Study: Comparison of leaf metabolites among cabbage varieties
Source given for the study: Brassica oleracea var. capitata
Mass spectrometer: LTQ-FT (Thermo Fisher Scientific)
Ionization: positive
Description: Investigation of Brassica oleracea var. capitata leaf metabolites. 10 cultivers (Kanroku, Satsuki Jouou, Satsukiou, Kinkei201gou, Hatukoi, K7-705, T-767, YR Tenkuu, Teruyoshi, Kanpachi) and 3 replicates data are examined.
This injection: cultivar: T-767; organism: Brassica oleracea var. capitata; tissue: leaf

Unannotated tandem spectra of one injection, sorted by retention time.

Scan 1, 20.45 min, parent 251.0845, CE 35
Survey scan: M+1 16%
m_z <- c(130.115)
I <- c(100)

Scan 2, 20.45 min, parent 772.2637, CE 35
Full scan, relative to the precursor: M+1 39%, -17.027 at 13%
m_z <- c(769.044, 759.598, 754.083, 751.315, 750.327, 706.007, 682.185, 676.309, 658.276, 643.413, 635.254, 625.379, 619.795, 609.456, 588.550, 573.280, 560.417, 531.179, 522.205, 465.560, 462.273, 449.136, 435.201, 412.300, 407.875, 392.292, 361.421)
I <- c(42, 36, 19, 50, 19, 20, 44, 68, 29, 25, 30, 29, 37, 19, 100, 22, 12, 44, 38, 45, 17, 27, 9, 60, 51, 22, 35)

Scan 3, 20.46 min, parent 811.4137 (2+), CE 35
m_z <- c(1222.526, 1221.522, 1166.591, 1165.505, 1164.490, 1066.569, 1065.461, 995.484, 994.535, 801.850, 794.046, 793.217, 789.071, 788.117, 737.642, 736.631, 727.811, 723.017, 722.345, 680.981, 680.081, 666.555, 665.793, 538.315, 308.339)
I <- c(5, 5, 2, 11, 13, 5, 6, 2, 3, 5, 4, 6, 5, 19, 16, 100, 5, 9, 6, 9, 51, 7, 6, 2, 2)

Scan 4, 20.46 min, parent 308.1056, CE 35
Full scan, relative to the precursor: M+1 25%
m_z <- c(280.025, 265.893, 245.111, 244.044, 209.184, 208.096, 202.042, 191.200, 178.994, 175.033, 130.100)
I <- c(29, 12, 5, 30, 4, 2, 10, 3, 2, 3, 100)

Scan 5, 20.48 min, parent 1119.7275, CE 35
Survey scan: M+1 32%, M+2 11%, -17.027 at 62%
m_z <- c(948.778, 835.148)
I <- c(48, 100)

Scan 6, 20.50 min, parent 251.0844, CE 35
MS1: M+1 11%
m_z <- c(130.087)
I <- c(100)

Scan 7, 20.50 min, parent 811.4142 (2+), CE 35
m_z <- c(1222.524, 1221.615, 1166.551, 1165.550, 1164.575, 1067.383, 1066.423, 1065.516, 994.614, 801.805, 794.067, 793.227, 788.574, 787.934, 780.371, 737.521, 736.641, 727.879, 723.554, 722.757, 681.012, 680.166, 667.004, 666.123)
I <- c(6, 7, 4, 16, 12, 2, 5, 7, 2, 4, 5, 7, 18, 6, 3, 27, 100, 5, 5, 13, 14, 53, 4, 11)

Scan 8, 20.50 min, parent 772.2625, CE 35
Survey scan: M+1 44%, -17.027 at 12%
m_z <- c(762.328, 749.353, 739.304, 727.728, 720.573, 719.461, 706.555, 705.004, 698.252, 691.243, 657.993, 654.397, 638.272, 625.389, 621.092, 611.776, 610.034, 590.551, 532.416, 529.627, 525.340, 475.315, 463.162, 451.526, 449.336, 337.265, 335.890, 333.169, 283.278, 233.235, 220.944)
I <- c(43, 31, 49, 18, 19, 7, 89, 100, 71, 51, 23, 9, 9, 18, 28, 79, 24, 30, 13, 30, 75, 36, 41, 13, 34, 82, 21, 16, 12, 14, 28)

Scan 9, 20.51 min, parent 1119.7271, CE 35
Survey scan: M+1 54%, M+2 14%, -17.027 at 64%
m_z <- c(1101.638, 1070.805, 974.933, 957.352, 893.566, 828.555, 610.433, 432.213, 418.942)
I <- c(24, 100, 40, 14, 14, 26, 36, 27, 36)

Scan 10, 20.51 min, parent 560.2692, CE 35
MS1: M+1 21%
m_z <- c(501.177, 483.245, 409.133, 391.246, 381.217, 325.237, 281.138, 263.191, 233.187, 189.088)
I <- c(100, 2, 6, 2, 5, 8, 7, 5, 3, 2)

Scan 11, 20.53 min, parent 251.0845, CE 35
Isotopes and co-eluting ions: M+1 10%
m_z <- c(234.987, 233.071, 210.049, 175.167, 130.075, 117.011)
I <- c(3, 2, 2, 3, 100, 3)

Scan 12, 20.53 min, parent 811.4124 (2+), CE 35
m_z <- c(1222.604, 1221.659, 1166.587, 1165.662, 1164.673, 1066.504, 1065.491, 995.452, 994.489, 801.801, 793.997, 793.382, 789.048, 788.250, 737.456, 736.662, 727.967, 723.464, 722.769, 681.009, 680.151, 666.477, 665.836, 538.413, 308.214)
I <- c(6, 5, 6, 13, 12, 7, 4, 2, 3, 6, 5, 3, 8, 17, 26, 100, 6, 4, 9, 12, 43, 10, 5, 2, 3)

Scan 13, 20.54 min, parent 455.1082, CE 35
m_z <- c(437.221, 380.182, 326.048, 309.090, 308.284, 292.065, 256.231, 250.971, 223.132, 221.065, 206.043, 181.871, 179.128)
I <- c(2, 16, 100, 33, 5, 8, 2, 6, 4, 5, 5, 2, 9)

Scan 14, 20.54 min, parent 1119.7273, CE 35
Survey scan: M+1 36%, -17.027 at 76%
m_z <- c(1081.464, 957.154, 764.629, 732.856, 656.620, 644.974, 623.466)
I <- c(13, 100, 15, 40, 31, 39, 17)

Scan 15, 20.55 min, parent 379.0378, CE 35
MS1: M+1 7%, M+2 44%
m_z <- c(310.952, 309.974)
I <- c(100, 31)

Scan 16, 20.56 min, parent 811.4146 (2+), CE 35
m_z <- c(1223.586, 1222.560, 1221.629, 1166.697, 1165.599, 1164.531, 1066.469, 1065.452, 995.503, 994.450, 801.824, 794.004, 793.226, 789.462, 788.383, 738.012, 736.981, 736.300, 728.370, 727.735, 723.471, 722.695, 682.503, 680.987, 680.079, 671.098, 666.572, 665.848, 456.330, 439.308, 308.177)
I <- c(3, 8, 6, 4, 22, 13, 7, 6, 4, 4, 5, 8, 6, 2, 29, 8, 100, 38, 4, 3, 5, 15, 2, 14, 63, 2, 9, 5, 2, 3, 3)

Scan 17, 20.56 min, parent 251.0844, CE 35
m_z <- c(242.809, 241.237, 237.243, 235.049, 233.998, 233.103, 232.125, 230.951, 224.040, 223.012, 221.946, 214.884, 210.085, 208.085, 207.218, 206.137, 205.112, 195.058, 193.072, 191.873, 179.971, 165.811, 162.804, 157.069, 144.994, 134.145, 133.077, 117.037, 116.000, 100.976)
I <- c(2, 3, 7, 100, 11, 84, 4, 10, 3, 16, 6, 6, 20, 4, 33, 5, 36, 10, 3, 4, 7, 5, 2, 3, 5, 8, 3, 16, 3, 7)

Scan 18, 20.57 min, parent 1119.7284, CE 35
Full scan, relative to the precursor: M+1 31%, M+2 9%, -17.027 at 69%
m_z <- c(858.427, 681.189, 493.801)
I <- c(43, 100, 47)

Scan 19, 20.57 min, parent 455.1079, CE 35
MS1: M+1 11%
m_z <- c(437.111, 380.201, 326.094, 309.105, 308.311, 292.178, 256.142, 250.924, 223.137, 221.100, 206.044, 182.041, 179.145, 162.086)
I <- c(2, 16, 100, 28, 5, 9, 2, 7, 3, 4, 4, 2, 7, 3)

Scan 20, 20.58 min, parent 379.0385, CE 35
m_z <- c(311.049, 310.121)
I <- c(100, 38)

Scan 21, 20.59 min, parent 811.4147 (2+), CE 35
m_z <- c(1223.493, 1222.576, 1221.594, 1166.579, 1165.571, 1164.565, 1066.527, 1065.529, 995.477, 994.445, 802.104, 801.428, 793.747, 793.069, 788.552, 787.812, 780.529, 737.491, 736.622, 728.487, 727.727, 723.709, 722.734, 680.943, 680.087, 666.964, 666.130, 456.192, 439.100, 308.252)
I <- c(2, 6, 5, 4, 12, 14, 5, 6, 2, 5, 4, 2, 4, 4, 17, 9, 2, 25, 100, 3, 3, 3, 14, 8, 50, 3, 15, 2, 2, 2)

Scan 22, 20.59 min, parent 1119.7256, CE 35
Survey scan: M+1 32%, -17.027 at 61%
m_z <- c(1055.315, 880.582, 810.714, 781.961, 777.038, 749.776, 682.574, 605.506, 597.977, 517.354, 435.403)
I <- c(19, 100, 43, 28, 57, 77, 21, 33, 56, 74, 31)

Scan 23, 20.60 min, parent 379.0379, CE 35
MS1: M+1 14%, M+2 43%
m_z <- c(311.021, 310.015)
I <- c(100, 28)

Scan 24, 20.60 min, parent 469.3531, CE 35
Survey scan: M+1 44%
m_z <- c(460.834, 459.845, 455.292, 452.327, 451.409, 450.797, 441.434, 425.090, 424.067, 422.969, 419.226, 412.920, 411.994, 409.201, 408.186, 405.337, 404.185, 389.406, 388.086, 362.663, 351.205, 348.156, 343.214, 342.200, 340.227, 323.104, 320.177, 310.143, 307.726, 306.243, 297.189, 231.190, 215.068, 210.055, 198.061)
I <- c(6, 22, 9, 21, 37, 68, 11, 15, 19, 18, 4, 4, 55, 6, 16, 5, 7, 3, 100, 12, 17, 3, 21, 3, 17, 6, 4, 15, 5, 8, 5, 12, 7, 6, 6)

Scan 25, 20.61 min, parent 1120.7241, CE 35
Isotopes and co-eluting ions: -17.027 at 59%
m_z <- c(1093.852, 1062.808, 1045.654, 1007.585, 994.785, 990.070, 964.921, 949.493, 889.965, 879.723, 878.877, 877.919, 869.943, 810.319, 790.320, 789.627, 778.225, 738.435, 666.988, 632.102, 615.126)
I <- c(11, 4, 12, 14, 4, 100, 6, 19, 30, 3, 7, 15, 2, 9, 5, 42, 3, 3, 15, 6, 2)

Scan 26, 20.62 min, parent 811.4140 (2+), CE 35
m_z <- c(1222.548, 1221.519, 1166.661, 1165.580, 1164.565, 1066.496, 1065.525, 995.434, 994.398, 801.838, 794.080, 793.066, 789.053, 788.119, 737.462, 736.628, 727.714, 722.671, 681.025, 680.151, 666.573, 665.804, 308.189)
I <- c(5, 5, 4, 10, 12, 3, 8, 2, 2, 5, 5, 7, 4, 17, 19, 100, 3, 11, 8, 47, 8, 5, 2)

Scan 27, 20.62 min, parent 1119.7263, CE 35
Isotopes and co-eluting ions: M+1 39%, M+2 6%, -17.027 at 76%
m_z <- c(956.459, 897.362, 814.234, 377.275)
I <- c(67, 58, 98, 100)

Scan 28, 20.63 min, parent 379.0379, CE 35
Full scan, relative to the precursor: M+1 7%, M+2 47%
m_z <- c(311.003, 310.009)
I <- c(100, 32)

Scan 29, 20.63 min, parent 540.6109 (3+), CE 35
m_z <- c(852.585, 837.623, 809.574, 787.724, 736.814, 522.878, 522.211, 510.037, 504.145, 497.303, 496.315, 491.349, 489.397, 483.654, 482.950, 482.222, 464.329, 459.854, 456.164, 452.582, 440.833, 426.035, 418.314, 409.181, 402.014, 391.332, 378.142, 365.129, 345.346, 299.288, 291.147, 285.425, 225.641, 223.328, 219.339, 218.234)
I <- c(10, 16, 25, 31, 100, 13, 26, 13, 12, 9, 12, 13, 20, 23, 7, 23, 9, 19, 10, 33, 6, 13, 9, 31, 11, 13, 12, 8, 14, 5, 14, 5, 11, 9, 12, 11)

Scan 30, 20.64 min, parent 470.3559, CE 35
m_z <- c(461.913, 457.973, 453.292, 452.340, 451.663, 442.803, 434.298, 428.807, 425.117, 424.045, 412.165, 393.373, 388.857, 380.245, 378.019, 370.215, 366.170, 360.137, 355.183, 343.191, 325.113, 320.388, 307.962, 301.070, 299.109, 298.135, 295.080, 290.861, 268.127, 237.107, 196.962, 184.041)
I <- c(9, 19, 30, 100, 37, 11, 23, 14, 6, 14, 3, 6, 11, 12, 4, 17, 16, 12, 12, 3, 3, 4, 8, 4, 4, 5, 4, 5, 5, 14, 12, 25)
